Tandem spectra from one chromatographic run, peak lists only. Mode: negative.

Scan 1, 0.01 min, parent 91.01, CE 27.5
strong (>30%): 90.88
medium (5-30%): 70.88
weak (<5%): 58.96 89.04

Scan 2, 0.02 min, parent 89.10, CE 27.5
strong (>30%): 88.99
weak (<5%): 70.99

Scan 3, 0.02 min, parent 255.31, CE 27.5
strong (>30%): 236.36 237.03
medium (5-30%): 199.15 210.14 211.04 245.90 246.66
weak (<5%): 232.05

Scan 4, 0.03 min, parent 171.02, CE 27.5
strong (>30%): 171.12
medium (5-30%): 124.97 126.18 126.99 153.01
weak (<5%): 74.92 106.21 110.94 113.28 152.14 162.96

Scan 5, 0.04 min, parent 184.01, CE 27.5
strong (>30%): 138.90 164.98
medium (5-30%): 73.05 82.57 88.92 97.03 101.00 111.08 112.82 124.95 139.81 140.98 152.81 165.94
weak (<5%): 59.06 97.71 128.92 155.11

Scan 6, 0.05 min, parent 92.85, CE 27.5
strong (>30%): 92.94
weak (<5%): 72.04

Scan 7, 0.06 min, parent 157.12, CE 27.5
strong (>30%): 157.11
medium (5-30%): 112.98
weak (<5%): 74.96 97.01 100.93 111.13 111.85 113.85 129.03 139.05 139.92

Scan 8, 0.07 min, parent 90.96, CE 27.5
strong (>30%): 90.92
medium (5-30%): 58.97 70.90
weak (<5%): 88.93

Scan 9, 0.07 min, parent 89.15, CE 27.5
strong (>30%): 88.89

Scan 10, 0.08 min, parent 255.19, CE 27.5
strong (>30%): 236.93 255.25
medium (5-30%): 192.97 199.95 211.00 232.08 236.02 237.84 245.94
weak (<5%): 110.74 167.10

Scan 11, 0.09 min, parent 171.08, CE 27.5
strong (>30%): 171.11
medium (5-30%): 125.03 125.97 127.10 153.14
weak (<5%): 87.00 101.00 109.10 110.53 112.84 127.83 131.91 141.13 154.20

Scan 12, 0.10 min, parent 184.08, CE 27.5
strong (>30%): 89.01 139.09 141.19 165.11
medium (5-30%): 56.87 91.72 97.08 97.85 108.96 122.91 125.99 126.93 140.10 155.16 161.92 165.94 169.06 184.16

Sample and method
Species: Rattus norvegicus
Instrument: Thermo Q Exactive Orbitrap
Method: negative mode, reversed phase C18-PFP
Material: brain tissue
Sample: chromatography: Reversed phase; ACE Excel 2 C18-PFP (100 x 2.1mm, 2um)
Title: Cocaine administration and withdrawal
